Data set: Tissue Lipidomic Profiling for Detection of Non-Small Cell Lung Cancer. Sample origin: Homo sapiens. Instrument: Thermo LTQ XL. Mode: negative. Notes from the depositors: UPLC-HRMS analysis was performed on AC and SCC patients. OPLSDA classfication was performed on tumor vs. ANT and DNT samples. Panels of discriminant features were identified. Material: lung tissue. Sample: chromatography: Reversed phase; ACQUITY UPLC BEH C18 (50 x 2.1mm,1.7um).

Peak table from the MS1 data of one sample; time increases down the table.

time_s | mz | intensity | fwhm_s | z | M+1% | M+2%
780 | 149.0345 | 9.7e4 | 116 | - | - | -
780 | 117.0195 | 7.2e4 | 26 | - | - | -
780 | 165.0402 | 7.0e4 | 25 | - | - | -
781 | 128.0089 | 4.2e5 | 104 | - | - | -
781 | 599.5007 | 1.3e5 | 13 | 1 | 35 | -
781 | 678.5301 | 1.1e5 | 10 | - | - | -
781 | 150.0298 | 9.4e4 | 73 | - | - | -
781 | 572.4821 | 8.3e4 | 10 | - | - | -
782 | 823.6072 | 6.9e4 | 29 | - | - | -
783 | 152.0342 | 6.9e4 | 96 | - | - | -
785 | 163.0601 | 3.1e5 | 225 | - | - | -
786 | 1152.7647 | 2.9e5 | 21 | - | - | -
786 | 746.4955 | 1.3e5 | 13 | - | - | -
787 | 154.9975 | 1.7e5 | 21 | - | - | -
788 | 856.6079 | 3.0e5 | 31 | 1 | 41 | -
788 | 219.0413 | 8.0e4 | 18 | - | - | -
789 | 798.4671 | 2.3e5 | 25 | - | - | -
789 | 846.6697 | 9.1e4 | 28 | - | - | -
789 | 811.4560 | 8.6e4 | 13 | - | - | -
789 | 813.5478 | 7.1e4 | 13 | - | - | -
790 | 1183.2992 | 1.4e6 | 13 | 2 | 114 | -
790 | 704.5606 | 3.6e5 | 15 | 1 | 38 | -
790 | 959.5260 | 1.8e5 | 35 | 2 | 95 | -
790 | 875.6690 | 1.6e5 | 15 | - | - | -
790 | 800.5824 | 1.5e5 | 27 | - | - | -
792 | 720.4809 | 2.2e5 | 10 | - | - | -
792 | 858.6105 | 1.1e5 | 10 | - | - | -
792 | 147.0298 | 7.3e4 | 20 | - | - | -
793 | 861.6878 | 4.0e5 | 21 | - | - | -
793 | 214.6714 | 9.5e4 | 22 | - | - | -
793 | 865.5756 | 8.5e4 | 6 | - | - | -
794 | 797.6526 | 1.2e6 | 24 | 1 | 53 | -
794 | 834.6237 | 9.1e5 | 20 | 1 | 66 | -
794 | 133.0130 | 4.7e5 | 8 | - | - | -
794 | 214.4207 | 1.6e5 | 26 | - | - | -
794 | 339.2000 | 1.4e5 | 46 | - | - | -
794 | 987.6345 | 7.9e4 | 20 | - | - | -
795 | 906.6354 | 2.9e5 | 11 | - | - | -
795 | 849.6521 | 2.3e5 | 28 | - | - | -
796 | 1016.7266 | 9.0e5 | 14 | 1 | 55 | 31
796 | 592.5675 | 2.4e5 | 15 | 1 | 53 | -
796 | 677.5854 | 1.8e5 | 9 | - | - | -
796 | 771.5759 | 1.3e5 | 30 | - | - | -
797 | 798.9692 | 1.2e5 | 22 | - | - | -
797 | 132.0290 | 6.9e4 | 25 | - | - | -
798 | 771.6372 | 1.3e6 | 13 | 1 | 38 | 17
798 | 860.6404 | 7.4e5 | 10 | 1 | 43 | -
798 | 1170.2913 | 5.9e5 | 14 | 2 | 117 | -
798 | 875.6880 | 5.9e5 | 15 | - | - | -
798 | 729.6131 | 5.3e5 | 9 | 1 | 41 | -
798 | 207.9166 | 1.5e5 | 14 | - | - | -
798 | 832.5797 | 1.1e5 | 6 | - | - | -
798 | 850.6508 | 1.1e5 | 15 | - | - | -
798 | 208.1673 | 7.1e4 | 9 | - | - | -
800 | 780.5922 | 1.2e6 | 22 | 1 | 56 | -
800 | 899.6481 | 6.0e5 | 20 | 1 | 50 | -
800 | 734.6313 | 5.2e5 | 10 | 1 | 55 | -
800 | 990.7108 | 5.0e5 | 9 | 1 | 64 | -
800 | 870.6684 | 4.7e5 | 11 | 1 | 54 | -
800 | 821.6315 | 4.0e5 | 20 | 1 | 45 | 40
800 | 802.5607 | 3.6e5 | 23 | - | - | -
800 | 857.6070 | 3.1e5 | 15 | - | - | -
800 | 696.6161 | 2.8e5 | 10 | - | - | -
800 | 863.6863 | 2.0e5 | 11 | - | - | -
800 | 907.6387 | 1.6e5 | 14 | - | - | -
800 | 857.5659 | 1.5e5 | 10 | - | - | -
800 | 703.6001 | 1.4e5 | 8 | - | - | -
800 | 115.0023 | 1.2e5 | 14 | - | - | -
800 | 1174.7842 | 1.1e5 | 8 | - | - | -
800 | 742.6193 | 8.5e4 | 8 | - | - | -
801 | 814.5612 | 4.4e5 | 35 | 1 | 52 | -
801 | 133.0129 | 4.4e5 | 11 | - | - | -
801 | 773.5125 | 3.4e5 | 18 | - | - | -
801 | 797.9659 | 2.2e5 | 24 | - | - | -
801 | 858.5929 | 2.0e5 | 22 | - | - | -
801 | 172.6523 | 1.8e5 | 11 | - | - | -
801 | 1185.7370 | 1.3e5 | 31 | - | - | -
801 | 129.0544 | 1.3e5 | 180 | - | - | -
801 | 658.5653 | 1.2e5 | 7 | - | - | -
801 | 714.6083 | 8.5e4 | 17 | - | - | -
801 | 113.0227 | 7.8e4 | 10 | - | - | -
801 | 823.6696 | 7.2e4 | 13 | - | - | -
802 | 126.9037 | 1.2e6 | 10 | - | - | -
802 | 885.5505 | 8.8e5 | 26 | - | - | -
802 | 901.7027 | 3.8e5 | 28 | 1 | 58 | -
802 | 619.5864 | 1.7e5 | 15 | - | - | -
802 | 726.6260 | 1.7e5 | 10 | - | - | -
802 | 829.6460 | 1.5e5 | 13 | - | - | -
802 | 877.6929 | 1.2e5 | 5 | - | - | -
802 | 936.6678 | 1.2e5 | 17 | - | - | -
802 | 834.5297 | 1.1e5 | 33 | - | - | -
802 | 817.6443 | 1.0e5 | 17 | - | - | -
802 | 714.5448 | 1.0e5 | 21 | - | - | -
803 | 775.5503 | 1.4e6 | 29 | 1 | 67 | 28
803 | 769.6233 | 1.2e6 | 7 | 1 | 47 | -
803 | 644.5982 | 1.1e6 | 13 | 1 | 56 | 12
803 | 868.6077 | 6.1e5 | 32 | 1 | 49 | -
803 | 773.5404 | 5.3e5 | 13 | 1 | 78 | -
803 | 874.6668 | 4.0e5 | 31 | - | - | -
803 | 746.4957 | 3.4e5 | 15 | - | - | -
